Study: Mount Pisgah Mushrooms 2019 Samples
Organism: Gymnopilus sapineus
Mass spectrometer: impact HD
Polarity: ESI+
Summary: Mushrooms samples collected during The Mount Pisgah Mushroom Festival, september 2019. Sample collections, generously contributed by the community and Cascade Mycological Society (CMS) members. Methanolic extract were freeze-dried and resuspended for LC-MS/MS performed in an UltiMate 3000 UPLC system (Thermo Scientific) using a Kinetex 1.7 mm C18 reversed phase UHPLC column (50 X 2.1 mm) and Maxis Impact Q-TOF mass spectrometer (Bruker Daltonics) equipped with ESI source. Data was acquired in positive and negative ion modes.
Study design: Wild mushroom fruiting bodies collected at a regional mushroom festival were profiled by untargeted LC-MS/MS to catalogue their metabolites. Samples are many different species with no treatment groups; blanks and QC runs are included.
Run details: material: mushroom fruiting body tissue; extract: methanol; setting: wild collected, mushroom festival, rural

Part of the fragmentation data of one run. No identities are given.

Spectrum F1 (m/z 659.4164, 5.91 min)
mz = { 95.0587, 103.0119, 107.0581, 109.0752, 121.0772, 127.0158, 133.0778, 135.0935, 147.0938, 159.0955, 161.1116, 175.1288, 187.1288, 189.1447, 199.1304, 201.1459, 203.1620, 213.1482, 215.1627, 239.1617, 295.2299, 296.2350, 313.2402, 389.3100, 419.3250, 435.3199, 437.3347, 438.3373 };
y = { 11, 11, 11, 9, 10, 11, 12, 11, 10, 14, 13, 13, 14, 20, 14, 20, 18, 10, 9, 13, 77, 23, 32, 12, 14, 33, 100, 29 };

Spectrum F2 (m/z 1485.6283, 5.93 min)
mz = { 69.0020, 155.0476, 156.0510, 203.1596, 221.1754, 241.0916, 242.0986, 259.1030, 281.0845, 327.1352, 345.1451, 395.2014, 409.2160, 413.1744, 414.1825, 453.1743, 500.2184, 625.2402, 711.2836, 762.6247, 763.6310, 797.3226, 883.3618, 1227.5206, 1228.5187, 1399.6165, 1483.6732, 1485.6282 };
y = { 1, 8, 1, 1, 1, 4, 2, 1, 1, 3, 1, 1, 1, 1, 1, 1, 1, 1, 1, 1, 1, 1, 1, 1, 1, 1, 1, 100 };

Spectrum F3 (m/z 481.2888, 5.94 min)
mz = { 355.2162, 356.2183, 481.2888 };
y = { 46, 11, 100 };

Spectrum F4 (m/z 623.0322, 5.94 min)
mz = { 289.9325, 331.9457, 351.9515, 393.9633, 413.9718, 415.9656, 455.9816, 457.9793, 475.9881, 477.9849, 478.9796, 540.0038, 541.0093, 558.0135, 623.0319 };
y = { 4, 7, 7, 15, 8, 10, 17, 5, 19, 28, 4, 78, 7, 27, 100 };

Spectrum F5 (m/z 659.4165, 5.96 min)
mz = { 95.0584, 103.0115, 107.0581, 109.0746, 121.0761, 127.0126, 149.1110, 157.0794, 159.0956, 161.1116, 173.1134, 175.1292, 185.1133, 187.1300, 189.1439, 199.1301, 201.1453, 203.1614, 213.1469, 295.2296, 296.2352, 313.2412, 333.2314, 355.2513, 419.3271, 437.3349, 438.3381, 455.3467 };
y = { 22, 12, 14, 13, 12, 11, 13, 10, 13, 10, 10, 14, 11, 19, 26, 13, 20, 24, 16, 99, 23, 32, 12, 15, 13, 100, 37, 10 };

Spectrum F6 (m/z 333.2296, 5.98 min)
mz = { 86.0666, 95.0584, 107.0593, 163.1335, 177.1066, 277.1665, 333.2296 };
y = { 5, 4, 12, 4, 7, 5, 100 };

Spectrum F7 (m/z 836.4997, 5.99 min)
mz = { 120.0556, 180.0822, 204.0841, 206.0629, 228.0857, 229.0885, 239.1649, 246.0977, 256.0826, 257.0854, 264.1090, 274.0938, 288.1105, 289.1137, 293.2148, 306.1219, 307.1253, 321.2473, 324.1335, 325.1366, 389.3121, 407.3235, 417.3084, 435.3199, 436.3238, 495.3422, 818.4861, 819.4902 };
y = { 7, 20, 6, 8, 100, 15, 4, 10, 83, 15, 16, 7, 69, 13, 13, 80, 13, 12, 29, 6, 15, 4, 10, 41, 13, 6, 9, 5 };

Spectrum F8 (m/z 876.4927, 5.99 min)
mz = { 202.0661, 346.1163, 347.1197, 553.3464, 655.3829, 876.4917 };
y = { 1, 21, 3, 2, 1, 100 };

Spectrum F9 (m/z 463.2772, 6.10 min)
mz = { 355.2143, 356.2173, 463.2766 };
y = { 53, 12, 100 };

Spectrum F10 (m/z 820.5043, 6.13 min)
mz = { 120.0561, 180.0820, 187.1289, 189.1450, 201.1451, 203.1613, 204.0839, 206.0630, 213.1464, 228.0859, 229.0898, 246.0971, 256.0826, 257.0858, 264.1093, 274.0942, 288.1105, 289.1140, 295.2299, 296.2334, 306.1219, 307.1251, 324.1335, 325.1356, 437.3358, 438.3386, 497.3563, 820.5040 };
y = { 5, 19, 5, 8, 6, 6, 5, 7, 5, 100, 15, 10, 84, 13, 17, 8, 74, 13, 38, 10, 86, 16, 30, 6, 36, 13, 4, 10 };

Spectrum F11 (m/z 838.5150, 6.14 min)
mz = { 120.0559, 180.0820, 189.1450, 201.1459, 203.1616, 204.0843, 206.0639, 228.0859, 229.0895, 246.0981, 256.0825, 257.0848, 264.1094, 274.0933, 288.1106, 289.1146, 295.2304, 296.2334, 306.1219, 307.1261, 324.1341, 325.1375, 419.3246, 437.3354, 438.3391, 497.3599, 820.5026, 821.5070 };
y = { 6, 22, 7, 7, 5, 5, 8, 100, 14, 10, 91, 13, 16, 8, 76, 15, 39, 8, 92, 15, 34, 5, 6, 36, 12, 5, 10, 6 };

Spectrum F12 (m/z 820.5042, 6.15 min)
mz = { 120.0561, 180.0824, 189.1446, 201.1451, 203.1619, 204.0836, 206.0646, 228.0859, 229.0892, 246.0975, 256.0826, 257.0863, 264.1092, 274.0938, 288.1107, 289.1136, 295.2299, 296.2335, 306.1224, 307.1255, 324.1333, 325.1369, 437.3349, 438.3393, 820.5042 };
y = { 9, 20, 8, 7, 5, 5, 6, 100, 14, 10, 74, 12, 14, 8, 56, 12, 31, 8, 64, 13, 24, 4, 27, 10, 7 };
